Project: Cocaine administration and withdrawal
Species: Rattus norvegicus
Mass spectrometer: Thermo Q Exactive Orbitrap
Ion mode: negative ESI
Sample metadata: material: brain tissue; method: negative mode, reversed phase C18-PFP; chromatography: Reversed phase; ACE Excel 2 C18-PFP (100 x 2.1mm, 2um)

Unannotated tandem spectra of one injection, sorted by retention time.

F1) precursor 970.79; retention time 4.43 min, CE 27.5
-----
759.42 [1]
774.35 [1]
796.69 [1]
879.01 [2]
893.76 [1]
903.55 [1]
933.03 [2]
933.84 [10]
938.93 [4]
939.72 [4]
940.84 [1]
944.48 [3]
947.15 [3]
948.42 [42]
949.04 [24]
949.68 [4]
953.23 [100]
954.67 [2]
956.00 [1]
958.19 [2]
-----

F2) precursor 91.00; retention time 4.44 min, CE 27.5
-----
59.00 [5]
70.91 [6]
88.97 [2]
90.85 [100]
-----

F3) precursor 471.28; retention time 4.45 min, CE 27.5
-----
154.02 [26]
284.32 [16]
296.51 [14]
316.28 [22]
321.43 [14]
333.43 [14]
341.38 [46]
384.23 [25]
386.62 [33]
394.29 [16]
395.40 [21]
407.31 [22]
426.11 [100]
427.15 [22]
431.33 [13]
433.28 [25]
438.23 [23]
439.12 [13]
452.29 [87]
453.31 [65]
454.29 [41]
471.16 [24]
-----

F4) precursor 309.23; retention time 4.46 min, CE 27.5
-----
247.17 [100]
248.13 [17]
265.10 [3]
266.19 [1]
291.19 [54]
292.31 [8]
-----

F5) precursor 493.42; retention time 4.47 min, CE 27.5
-----
309.44 [4]
315.28 [5]
329.36 [4]
349.15 [3]
363.29 [4]
373.32 [19]
374.40 [7]
387.01 [4]
392.55 [3]
397.24 [2]
402.22 [3]
407.60 [4]
421.29 [2]
448.68 [6]
449.49 [6]
450.38 [2]
471.27 [2]
474.32 [8]
475.26 [100]
476.16 [47]
484.21 [4]
493.21 [8]
-----

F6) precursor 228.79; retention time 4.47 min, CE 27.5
-----
80.23 [2]
110.90 [5]
138.10 [3]
139.07 [2]
148.98 [3]
151.06 [1]
152.87 [2]
156.96 [4]
169.15 [3]
171.28 [3]
183.18 [7]
184.69 [84]
186.06 [2]
188.98 [100]
196.07 [4]
196.93 [5]
197.99 [1]
199.15 [2]
205.08 [2]
210.49 [8]
211.17 [18]
229.15 [3]
-----

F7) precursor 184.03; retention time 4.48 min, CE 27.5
-----
84.87 [4]
89.01 [68]
91.95 [11]
97.08 [6]
98.83 [4]
100.86 [13]
107.90 [7]
109.16 [9]
110.96 [6]
113.13 [6]
122.05 [5]
124.99 [16]
137.06 [7]
139.01 [100]
140.08 [18]
141.28 [5]
151.91 [5]
155.01 [5]
156.08 [4]
164.96 [57]
166.17 [12]
167.18 [5]
-----

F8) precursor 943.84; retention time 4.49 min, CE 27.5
-----
618.39 [23]
620.26 [100]
621.38 [35]
638.15 [5]
656.13 [4]
740.27 [11]
753.57 [6]
761.36 [38]
762.10 [8]
810.86 [11]
839.07 [8]
870.49 [41]
871.19 [41]
872.07 [5]
907.58 [21]
910.20 [6]
911.18 [10]
911.79 [4]
920.07 [7]
922.60 [8]
925.01 [6]
926.10 [5]
-----

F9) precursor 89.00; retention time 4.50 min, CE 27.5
-----
88.89 [100]
-----

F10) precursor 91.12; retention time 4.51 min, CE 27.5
-----
58.93 [8]
61.07 [1]
70.97 [7]
89.02 [3]
90.92 [100]
-----

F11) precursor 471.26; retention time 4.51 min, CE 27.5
-----
195.30 [4]
303.09 [3]
309.03 [4]
325.47 [2]
326.17 [2]
356.78 [2]
363.12 [2]
396.56 [4]
401.14 [3]
408.31 [2]
409.25 [4]
410.22 [2]
426.27 [7]
427.17 [12]
427.91 [2]
428.53 [3]
432.24 [3]
439.24 [3]
448.21 [4]
452.45 [9]
453.30 [100]
454.35 [17]
-----

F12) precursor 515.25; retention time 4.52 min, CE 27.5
-----
355.27 [1]
393.28 [5]
411.27 [26]
412.27 [7]
495.31 [2]
497.23 [100]
498.24 [31]
513.12 [3]
-----

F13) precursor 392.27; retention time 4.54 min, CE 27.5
-----
115.87 [100]
261.18 [9]
264.06 [7]
283.30 [6]
294.95 [6]
304.99 [10]
325.36 [6]
329.22 [13]
330.01 [12]
331.03 [6]
338.39 [5]
347.16 [9]
348.06 [10]
349.13 [6]
350.63 [17]
354.79 [12]
356.39 [6]
360.41 [7]
373.06 [19]
374.23 [27]
375.23 [9]
375.87 [12]
-----

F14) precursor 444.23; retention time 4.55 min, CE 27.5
-----
127.94 [27]
145.99 [44]
181.14 [4]
225.04 [12]
271.14 [26]
272.22 [11]
314.11 [37]
315.18 [24]
324.89 [3]
344.62 [3]
354.11 [3]
356.24 [3]
382.40 [9]
383.37 [4]
397.28 [4]
400.23 [95]
401.23 [25]
411.44 [2]
417.21 [3]
425.28 [9]
426.18 [100]
427.22 [27]
-----

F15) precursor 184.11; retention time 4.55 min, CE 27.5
-----
57.01 [5]
88.91 [52]
92.03 [8]
92.95 [4]
98.96 [3]
101.03 [14]
107.16 [4]
108.92 [7]
110.15 [4]
113.03 [8]
125.12 [5]
136.12 [5]
136.91 [5]
139.03 [100]
140.45 [20]
141.16 [10]
151.90 [7]
152.99 [8]
154.95 [4]
165.07 [57]
165.99 [9]
166.96 [8]
-----

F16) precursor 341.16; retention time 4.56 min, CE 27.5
-----
143.06 [1]
179.89 [2]
181.03 [1]
210.04 [2]
223.15 [100]
231.18 [2]
241.25 [6]
267.33 [2]
269.00 [1]
272.86 [1]
279.10 [1]
280.36 [1]
296.98 [20]
298.24 [15]
322.36 [2]
323.10 [4]
324.20 [3]
-----

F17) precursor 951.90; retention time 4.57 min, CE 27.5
-----
841.70 [2]
906.24 [2]
907.83 [3]
919.10 [4]
925.69 [3]
929.67 [80]
930.27 [100]
930.96 [6]
932.45 [1]
936.87 [2]
937.50 [2]
940.41 [1]
-----

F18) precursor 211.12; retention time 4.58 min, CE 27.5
-----
148.19 [2]
153.98 [100]
167.03 [45]
192.08 [1]
192.96 [1]
-----

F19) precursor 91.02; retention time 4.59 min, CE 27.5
-----
58.96 [5]
70.87 [8]
88.89 [4]
91.00 [100]
-----

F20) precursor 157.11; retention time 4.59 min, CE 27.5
-----
97.02 [1]
113.02 [1]
129.07 [1]
139.07 [1]
157.03 [100]
-----

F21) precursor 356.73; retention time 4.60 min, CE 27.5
-----
135.10 [13]
177.88 [20]
190.88 [7]
201.06 [8]
203.31 [8]
224.94 [9]
229.99 [12]
249.69 [8]
264.35 [7]
269.02 [54]
288.01 [12]
294.70 [100]
298.11 [9]
311.33 [27]
312.23 [83]
312.98 [22]
314.09 [10]
329.65 [11]
337.38 [26]
338.08 [44]
339.22 [42]
340.13 [15]
-----

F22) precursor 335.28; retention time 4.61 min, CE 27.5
-----
101.06 [3]
153.05 [4]
163.01 [2]
187.14 [9]
214.97 [2]
241.22 [2]
243.41 [2]
257.26 [4]
261.24 [2]
273.36 [11]
274.52 [6]
275.31 [16]
290.18 [4]
291.22 [6]
292.11 [2]
294.91 [100]
295.95 [5]
298.98 [2]
312.45 [2]
316.28 [10]
317.21 [14]
318.27 [5]
-----

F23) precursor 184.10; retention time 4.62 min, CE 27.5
-----
57.22 [9]
69.01 [12]
88.97 [71]
92.05 [5]
97.14 [5]
98.14 [4]
101.09 [11]
108.99 [6]
113.96 [6]
119.15 [4]
123.04 [10]
125.07 [13]
136.99 [4]
139.06 [100]
140.14 [19]
150.26 [5]
150.97 [5]
152.09 [4]
152.99 [6]
155.05 [4]
165.10 [27]
166.05 [20]
-----

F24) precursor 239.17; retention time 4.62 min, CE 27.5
-----
83.04 [3]
110.94 [1]
128.91 [68]
137.17 [4]
155.07 [4]
177.15 [3]
195.07 [11]
221.13 [100]
222.20 [5]
223.03 [3]
-----

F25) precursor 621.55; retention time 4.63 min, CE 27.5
-----
233.11 [1]
305.13 [2]
377.05 [1]
449.47 [1]
487.40 [2]
488.36 [1]
501.02 [1]
517.32 [1]
535.42 [100]
536.58 [29]
559.41 [77]
560.50 [21]
575.79 [1]
576.41 [3]
577.27 [2]
578.39 [3]
602.30 [2]
603.49 [61]
604.48 [17]
-----

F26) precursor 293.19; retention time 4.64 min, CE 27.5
-----
221.14 [26]
236.16 [100]
-----

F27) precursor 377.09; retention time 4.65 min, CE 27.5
-----
293.21 [4]
314.93 [100]
358.78 [10]
360.22 [2]
-----

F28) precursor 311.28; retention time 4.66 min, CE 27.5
-----
249.24 [100]
250.30 [16]
267.32 [1]
293.25 [45]
294.22 [7]
-----

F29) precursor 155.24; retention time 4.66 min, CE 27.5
-----
98.88 [1]
111.01 [4]
112.13 [1]
112.90 [1]
124.99 [1]
126.05 [1]
127.12 [7]
136.14 [1]
137.09 [6]
140.99 [1]
146.23 [5]
155.00 [100]
-----

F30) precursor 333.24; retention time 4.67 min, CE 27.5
-----
191.15 [1]
203.13 [5]
205.11 [11]
206.13 [1]
215.17 [1]
217.10 [4]
219.16 [2]
231.14 [2]
259.17 [4]
276.16 [1]
283.19 [5]
285.15 [58]
286.37 [16]
287.21 [100]
288.19 [20]
289.29 [1]
305.07 [2]
314.38 [3]
315.31 [5]
316.33 [1]
-----

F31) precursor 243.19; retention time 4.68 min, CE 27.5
-----
124.95 [100]
169.07 [21]
187.00 [2]
-----

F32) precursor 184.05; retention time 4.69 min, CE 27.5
-----
68.88 [8]
88.90 [100]
92.06 [9]
95.97 [6]
101.04 [6]
102.36 [4]
109.13 [7]
110.86 [12]
112.16 [5]
125.01 [8]
138.91 [78]
139.98 [22]
141.16 [11]
142.97 [5]
147.09 [5]
151.04 [9]
152.92 [11]
154.88 [15]
164.04 [20]
165.09 [76]
165.88 [17]
166.94 [18]
-----

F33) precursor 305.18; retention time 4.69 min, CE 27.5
-----
183.03 [2]
249.06 [3]
250.02 [3]
250.99 [3]
261.12 [4]
262.24 [1]
263.10 [4]
277.06 [100]
278.16 [19]
305.18 [3]
-----

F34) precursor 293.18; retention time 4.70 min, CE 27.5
-----
193.12 [40]
194.18 [2]
221.12 [38]
236.08 [100]
237.18 [3]
247.99 [1]
249.18 [34]
250.14 [1]
264.21 [1]
-----

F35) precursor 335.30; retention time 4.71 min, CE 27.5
-----
165.20 [2]
239.18 [1]
271.20 [4]
273.13 [100]
274.23 [19]
288.11 [3]
291.18 [21]
292.25 [5]
294.93 [16]
295.94 [1]
299.23 [6]
300.21 [1]
316.13 [2]
317.19 [75]
318.31 [17]
-----

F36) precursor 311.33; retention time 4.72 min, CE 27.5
-----
171.09 [1]
188.92 [1]
249.19 [100]
250.17 [16]
266.18 [1]
267.21 [3]
268.07 [3]
292.00 [3]
293.23 [48]
294.29 [10]
-----

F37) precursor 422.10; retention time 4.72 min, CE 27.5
-----
124.06 [37]
150.83 [4]
202.99 [17]
204.00 [2]
216.09 [3]
229.02 [3]
231.14 [3]
232.09 [23]
232.99 [3]
256.04 [45]
257.08 [6]
314.26 [4]
316.08 [100]
317.29 [11]
377.40 [4]
378.36 [4]
380.77 [2]
394.64 [2]
403.05 [2]
404.23 [3]
405.13 [4]
406.23 [3]
-----

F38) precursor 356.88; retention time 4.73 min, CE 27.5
-----
162.03 [2]
163.12 [1]
220.32 [2]
282.33 [2]
283.07 [2]
285.27 [2]
288.62 [1]
294.25 [6]
295.02 [17]
297.13 [19]
309.23 [1]
310.92 [4]
311.83 [5]
313.05 [31]
314.20 [100]
324.26 [2]
327.61 [1]
336.33 [1]
338.26 [4]
339.25 [25]
340.32 [3]
342.04 [1]
-----

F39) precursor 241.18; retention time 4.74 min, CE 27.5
-----
98.80 [2]
113.20 [2]
115.92 [3]
123.03 [2]
141.07 [61]
142.03 [1]
155.15 [1]
180.02 [1]
195.25 [6]
196.11 [5]
197.13 [8]
198.09 [1]
205.11 [2]
214.07 [2]
221.34 [3]
223.01 [100]
224.14 [17]
225.16 [6]
226.17 [1]
241.13 [3]
-----

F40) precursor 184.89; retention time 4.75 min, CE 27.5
-----
59.05 [5]
69.01 [12]
71.12 [5]
85.05 [4]
88.96 [57]
90.10 [10]
92.80 [3]
94.22 [3]
97.03 [4]
109.14 [4]
112.98 [4]
115.02 [14]
126.96 [3]
139.11 [8]
140.17 [21]
141.09 [75]
152.21 [3]
152.92 [12]
155.08 [7]
157.17 [4]
166.89 [100]
185.16 [86]
-----

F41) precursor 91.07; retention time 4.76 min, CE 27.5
-----
58.98 [5]
70.79 [7]
89.00 [4]
90.94 [100]
-----

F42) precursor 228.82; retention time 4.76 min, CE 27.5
-----
141.00 [2]
154.95 [2]
167.00 [3]
172.08 [3]
172.99 [1]
183.21 [1]
184.25 [6]
184.90 [45]
188.86 [100]
189.96 [3]
200.21 [2]
210.11 [1]
211.04 [7]
213.27 [1]
214.26 [1]
-----

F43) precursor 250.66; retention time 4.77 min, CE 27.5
-----
99.07 [2]
121.16 [10]
134.95 [2]
136.89 [4]
137.72 [6]
153.25 [4]
179.01 [20]
179.96 [4]
181.91 [2]
187.64 [7]
188.84 [24]
194.20 [4]
205.37 [21]
206.69 [100]
207.35 [4]
218.34 [4]
219.11 [4]
220.19 [11]
222.73 [4]
232.06 [8]
233.11 [19]
235.24 [10]
-----

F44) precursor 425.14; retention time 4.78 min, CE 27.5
-----
381.12 [100]
382.22 [30]
406.31 [1]
407.11 [2]
-----

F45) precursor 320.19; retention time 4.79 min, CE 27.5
-----
274.28 [1]
276.12 [100]
277.27 [15]
301.06 [1]
-----

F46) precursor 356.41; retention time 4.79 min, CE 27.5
-----
162.03 [100]
199.06 [1]
219.23 [2]
263.04 [4]
264.26 [1]
295.19 [1]
311.13 [3]
312.89 [3]
319.23 [2]
320.13 [1]
337.10 [6]
338.25 [2]
339.28 [2]
-----

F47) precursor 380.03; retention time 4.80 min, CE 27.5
-----
335.06 [2]
347.95 [100]
-----

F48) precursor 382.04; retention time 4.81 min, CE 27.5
-----
337.32 [1]
348.28 [4]
349.17 [37]
350.09 [100]
-----

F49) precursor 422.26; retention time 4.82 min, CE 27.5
-----
123.99 [22]
150.94 [4]
203.00 [4]
229.09 [1]
231.10 [1]
232.09 [13]
233.14 [1]
256.09 [24]
257.09 [3]
314.15 [1]
316.06 [100]
317.21 [14]
392.18 [1]
406.21 [3]
407.25 [2]
-----

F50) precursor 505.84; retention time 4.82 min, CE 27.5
-----
177.03 [3]
296.29 [3]
325.25 [8]
326.57 [4]
343.48 [14]
344.46 [3]
400.98 [40]
411.24 [3]
422.27 [5]
429.10 [4]
431.43 [3]
443.07 [7]
444.21 [100]
460.46 [8]
461.35 [12]
462.16 [4]
469.18 [3]
473.47 [6]
486.25 [8]
487.31 [42]
488.33 [21]
496.69 [6]
-----

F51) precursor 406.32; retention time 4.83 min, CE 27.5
-----
225.19 [4]
288.15 [39]
289.13 [5]
306.11 [3]
332.13 [29]
333.22 [3]
362.23 [100]
363.28 [15]
387.26 [3]
388.23 [1]
-----

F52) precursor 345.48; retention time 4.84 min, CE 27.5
-----
253.27 [2]
271.20 [7]
272.23 [1]
280.50 [43]
281.44 [100]
282.47 [56]
283.41 [7]
300.31 [1]
301.30 [2]
313.27 [4]
324.38 [12]
325.40 [33]
326.44 [22]
327.47 [4]
-----

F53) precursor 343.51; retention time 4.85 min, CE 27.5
-----
227.29 [1]
278.30 [37]
279.40 [76]
280.40 [100]
281.47 [48]
295.15 [1]
298.77 [2]
300.32 [2]
322.60 [13]
323.42 [23]
324.45 [36]
325.46 [16]
-----

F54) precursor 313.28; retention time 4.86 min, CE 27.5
-----
251.24 [100]
252.25 [13]
269.28 [2]
295.23 [46]
296.18 [7]
-----

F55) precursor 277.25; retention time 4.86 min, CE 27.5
-----
177.04 [1]
205.13 [49]
206.19 [8]
221.08 [8]
233.21 [100]
234.17 [15]
-----

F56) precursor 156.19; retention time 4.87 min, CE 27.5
-----
56.93 [3]
58.96 [2]
70.92 [3]
84.93 [4]
98.87 [9]
100.98 [8]
109.02 [4]
110.01 [2]
111.03 [33]
112.09 [9]
113.02 [32]
124.07 [3]
125.04 [22]
127.08 [20]
128.00 [6]
128.81 [4]
137.00 [61]
137.95 [11]
139.06 [11]
142.11 [4]
147.05 [2]
156.10 [100]
-----

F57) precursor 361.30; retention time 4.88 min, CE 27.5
-----
245.27 [1]
297.38 [1]
299.21 [100]
300.22 [23]
317.22 [27]
318.24 [5]
325.23 [3]
343.22 [40]
344.28 [10]
-----

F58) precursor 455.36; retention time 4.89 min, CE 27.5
-----
279.32 [10]
292.02 [3]
323.31 [32]
324.36 [4]
336.25 [100]
337.35 [24]
340.33 [70]
341.34 [22]
349.43 [5]
367.36 [4]
380.20 [100]
381.36 [28]
392.48 [5]
393.38 [83]
394.33 [22]
398.35 [14]
399.32 [5]
411.29 [86]
412.38 [26]
436.27 [3]
437.28 [38]
438.29 [12]
-----

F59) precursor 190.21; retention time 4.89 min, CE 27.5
-----
189.40 [10]
190.22 [100]
-----

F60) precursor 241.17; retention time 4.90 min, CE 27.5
-----
82.95 [4]
85.07 [2]
111.06 [7]
129.02 [100]
130.05 [1]
137.03 [1]
183.91 [2]
195.11 [5]
197.10 [5]
205.08 [2]
221.16 [5]
223.13 [72]
224.08 [3]
-----

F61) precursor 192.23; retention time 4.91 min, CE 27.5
-----
191.14 [100]
192.28 [22]
-----

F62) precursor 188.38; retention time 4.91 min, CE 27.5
-----
79.93 [1]
117.99 [1]
125.01 [1]
127.01 [1]
129.10 [1]
143.06 [1]
148.81 [1]
154.95 [1]
159.19 [1]
160.10 [1]
161.08 [1]
162.83 [1]
168.01 [1]
169.16 [5]
170.09 [1]
170.95 [1]
188.29 [100]
-----

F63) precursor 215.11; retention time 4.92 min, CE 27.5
-----
169.09 [37]
170.14 [2]
171.23 [4]
179.08 [7]
195.14 [6]
197.07 [100]
198.15 [11]
-----
